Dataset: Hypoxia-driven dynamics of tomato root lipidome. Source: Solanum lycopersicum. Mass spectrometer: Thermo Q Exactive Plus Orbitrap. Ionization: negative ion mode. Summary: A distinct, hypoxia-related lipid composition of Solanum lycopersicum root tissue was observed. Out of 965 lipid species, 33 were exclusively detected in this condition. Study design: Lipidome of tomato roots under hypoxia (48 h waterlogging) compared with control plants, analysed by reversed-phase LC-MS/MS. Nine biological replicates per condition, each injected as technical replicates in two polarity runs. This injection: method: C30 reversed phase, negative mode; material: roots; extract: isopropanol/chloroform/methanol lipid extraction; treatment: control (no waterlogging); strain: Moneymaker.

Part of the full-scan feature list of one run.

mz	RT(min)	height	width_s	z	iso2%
801.5736	17.24	1.6e5	11	1	-
794.5701	17.24	1.2e5	11	1	-
552.2018	17.24	6.5e4	32	-	-
113.0229	17.27	2.7e5	13	-	-
144.9279	17.27	5.4e4	32	-	-
159.0386	17.29	7.9e4	61	-	-
127.0387	17.32	1.3e5	40	-	-
115.9152	17.32	1.0e5	27	-	-
158.8920	17.32	8.9e4	14	-	-
158.9675	17.32	8.5e4	29	-	-
115.8796	17.35	8.4e4	24	-	-
112.9975	17.38	8.8e4	22	-	-
158.9801	17.38	5.6e4	21	-	-
160.9344	17.40	1.2e5	71	-	-
535.4159	17.40	7.6e4	11	1	-
158.9673	17.40	7.3e4	11	-	-
112.9448	17.43	1.9e5	24	-	-
259.9006	17.46	2.2e5	61	-	-
201.8583	17.46	1.2e5	79	-	-
827.5897	17.46	1.1e5	11	1	-
256.9062	17.46	1.0e5	39	-	-
251.8852	17.46	7.4e4	77	-	-
501.3948	17.46	6.2e4	10	-	-
187.1162	17.46	6.1e4	10	-	-
314.7660	17.46	5.9e4	34	-	-
116.8861	17.46	5.8e4	43	-	-
158.9813	17.48	9.4e4	23	-	-
844.6076	17.48	9.1e4	13	-	-
763.5495	17.48	6.7e4	10	-	-
260.8991	17.48	5.7e4	21	-	-
854.6276	17.51	1.2e5	10	1	-
334.8545	17.51	1.0e5	71	-	-
116.9237	17.51	6.9e4	19	-	-
214.9087	17.51	6.1e4	69	-	-
200.8582	17.54	4.7e5	77	-	-
338.8576	17.56	6.8e4	61	-	-
274.8958	17.56	5.6e4	32	-	-
100.9245	17.59	3.5e5	16	1	-
112.9805	17.59	2.1e5	47	-	-
112.9804	17.59	2.0e5	50	-	-
115.9159	17.59	1.0e5	21	-	-
213.9101	17.62	1.9e5	75	-	-
336.8557	17.62	1.7e5	69	-	-
303.8984	17.62	1.4e5	66	1	-
322.7975	17.62	9.5e4	66	-	-
158.8920	17.62	9.4e4	19	-	-
115.9150	17.62	9.4e4	50	-	-
257.9084	17.62	8.9e4	67	-	-
112.9976	17.62	8.3e4	22	-	-
324.7947	17.62	6.6e4	45	-	-
198.8637	17.62	6.1e4	39	-	-
133.9223	17.64	5.2e5	56	-	-
114.9327	17.64	4.6e5	48	-	-
944.6752	17.64	2.0e5	8	1	-
199.8503	17.64	2.0e5	64	-	-
332.8265	17.64	1.8e5	79	-	-
210.9158	17.64	1.4e5	74	-	-
206.8826	17.64	8.6e4	74	-	-
798.5654	17.64	7.8e4	11	-	-
756.5548	17.67	3.5e5	11	1	15
115.9234	17.67	1.1e5	103	-	-
330.8569	17.67	9.4e4	69	-	-
726.5076	17.67	6.5e4	6	-	-
471.3843	17.67	5.9e4	8	-	-
144.9281	17.67	5.4e4	50	-	-
158.9815	17.70	8.0e4	21	-	-
100.9446	17.70	6.9e4	75	-	-
173.8681	17.70	6.0e4	77	-	-
116.9306	17.70	5.8e4	51	-	-
196.8537	17.70	5.6e4	72	-	-
115.8796	17.75	8.3e4	22	-	-
158.9105	17.75	6.7e4	22	-	-
113.0239	17.78	1.6e5	14	-	-
127.0388	17.78	1.3e5	90	-	-
744.5556	17.83	1.2e5	10	1	-
158.9798	17.83	7.2e4	14	-	-
100.9245	17.86	3.3e5	6	-	-
827.5891	17.88	1.6e5	10	1	-
158.8920	17.88	9.2e4	19	-	-
693.5468	17.88	5.4e4	6	-	-
329.9016	17.94	5.9e4	50	-	-
832.6075	17.99	4.2e5	11	1	18
886.6624	17.99	1.8e5	10	1	-
204.8819	17.99	7.2e4	72	-	-
991.6582	18.02	8.3e4	11	1	-
756.5546	18.04	1.8e5	10	1	-
113.0239	18.04	1.8e5	13	-	-
815.5903	18.04	1.0e5	10	1	-
722.5558	18.04	1.0e5	10	1	-
654.5673	18.04	9.8e4	11	1	-
146.9222	18.10	2.6e5	74	-	-
158.9091	18.10	8.2e4	27	-	-
409.8447	18.10	5.7e4	34	-	-
384.2626	18.12	1.2e5	13	-	-
170.8323	18.12	9.1e4	10	-	-
749.5000	18.12	7.3e4	13	-	-
695.5462	18.12	5.9e4	6	-	-
341.8573	18.15	3.1e5	74	-	-
248.9603	18.15	2.9e5	10	-	-
928.6342	18.15	2.3e5	10	1	19
681.5116	18.15	1.7e5	8	1	-
343.8523	18.15	1.3e5	14	-	-
340.8595	18.15	1.1e5	24	-	-
183.8970	18.15	1.1e5	18	-	-
828.5764	18.15	1.0e5	13	1	-
260.9162	18.15	8.7e4	53	-	-
637.5050	18.15	7.4e4	6	-	-
280.8982	18.15	7.0e4	6	-	-
490.7862	18.15	5.8e4	16	-	-
294.9503	18.15	5.8e4	43	-	-
769.3807	18.15	5.4e4	8	-	-
937.5338	18.18	4.2e5	8	1	35
974.6239	18.18	2.7e5	15	1	25
137.8906	18.18	6.1e4	11	-	-
491.7837	18.18	5.8e4	13	-	-
850.6174	18.18	5.5e4	18	1	-
136.8904	18.20	3.4e5	16	-	-
176.9123	18.20	2.8e5	6	-	-
158.9814	18.20	9.7e4	14	-	-
132.8989	18.20	7.0e4	11	-	-
439.4156	18.20	6.3e4	14	-	-
814.6399	18.26	7.8e4	18	1	-
840.5760	18.31	5.6e5	16	1	-
103.6324	18.31	1.3e5	8	-	-
115.9155	18.31	8.5e4	31	-	-
103.7439	18.31	7.6e4	10	-	-
112.9804	18.34	2.3e5	40	-	-
112.9976	18.36	8.8e4	13	-	-
870.6226	18.42	9.8e4	8	-	-
709.5624	18.42	7.0e4	10	1	-
130.9277	18.45	3.6e5	80	-	-
958.6902	18.45	9.0e4	11	1	-
144.9161	18.45	7.4e4	93	-	-
131.9144	18.47	2.2e5	146	1	-
256.9062	18.47	1.7e5	11	-	-
102.9305	18.47	1.6e5	19	-	-
115.9151	18.47	1.5e5	18	-	-
210.9159	18.47	1.2e5	50	-	-
160.9900	18.47	1.1e5	153	-	-
115.9159	18.47	9.8e4	16	-	-
260.8991	18.47	9.6e4	11	-	-
115.8799	18.47	9.0e4	11	-	-
158.9674	18.47	8.8e4	32	-	-
116.9687	18.47	8.7e4	27	-	-
116.9314	18.47	8.5e4	22	-	-
214.8588	18.47	7.2e4	19	-	-
116.9229	18.47	6.9e4	14	-	-
257.9083	18.47	6.7e4	40	-	-
417.8757	18.47	5.8e4	10	-	-
158.9112	18.47	5.4e4	13	-	-
259.9006	18.50	3.5e5	13	-	-
145.9300	18.50	3.3e5	206	-	-
199.8504	18.50	2.7e5	11	-	-
160.9173	18.50	2.7e5	53	-	-
213.9101	18.50	2.5e5	40	-	-
134.9206	18.50	2.1e5	51	-	-
201.8583	18.50	2.0e5	13	-	-
303.8984	18.50	1.8e5	11	1	-
217.8534	18.50	1.8e5	13	-	-
101.9227	18.50	1.6e5	69	-	-
160.9344	18.50	1.5e5	19	-	-
228.9054	18.50	1.4e5	55	-	-
157.8999	18.50	1.2e5	61	-	-
461.4002	18.50	1.0e5	11	1	-
101.9400	18.50	9.9e4	90	-	-
274.8958	18.50	8.7e4	16	-	-
214.9087	18.50	7.4e4	42	-	-
332.8552	18.50	7.3e4	13	-	-
100.9245	18.53	4.7e5	18	1	-
189.9203	18.53	3.8e5	234	-	-
828.5763	18.53	3.6e5	11	1	14
842.5910	18.53	2.9e5	11	1	15
198.8636	18.53	1.0e5	13	-	-
119.9230	18.53	7.8e4	108	-	-
116.8857	18.53	7.2e4	18	-	-
144.8651	18.53	6.9e4	18	-	-
144.9175	18.53	6.7e4	16	-	-
204.8819	18.53	6.3e4	24	-	-
228.8533	18.53	6.1e4	11	-	-
144.9776	18.53	5.7e4	34	-	-
128.9272	18.55	1.4e5	21	-	-
744.5542	18.55	1.1e5	13	1	-
115.8784	18.55	1.1e5	18	-	-
118.9314	18.58	1.1e5	153	-	-
782.5701	18.61	8.9e4	10	-	-
158.9813	18.63	6.8e4	18	-	-
113.0229	18.69	2.9e5	34	-	-
248.9602	18.69	1.4e5	66	-	-
331.8287	18.69	8.8e4	35	-	-
112.9977	18.69	8.5e4	19	-	-
112.9461	18.71	1.7e5	29	-	-
343.8522	18.71	1.1e5	42	-	-
709.5623	18.71	9.5e4	8	1	-
100.9245	18.74	3.6e5	8	-	-
242.9057	18.74	5.4e4	35	-	-
846.6219	18.74	5.4e4	13	1	-
844.6520	18.77	2.3e5	10	1	-
176.9123	18.77	1.5e5	32	-	-
158.9683	18.77	7.9e4	13	-	-
906.6431	18.77	6.2e4	8	-	-
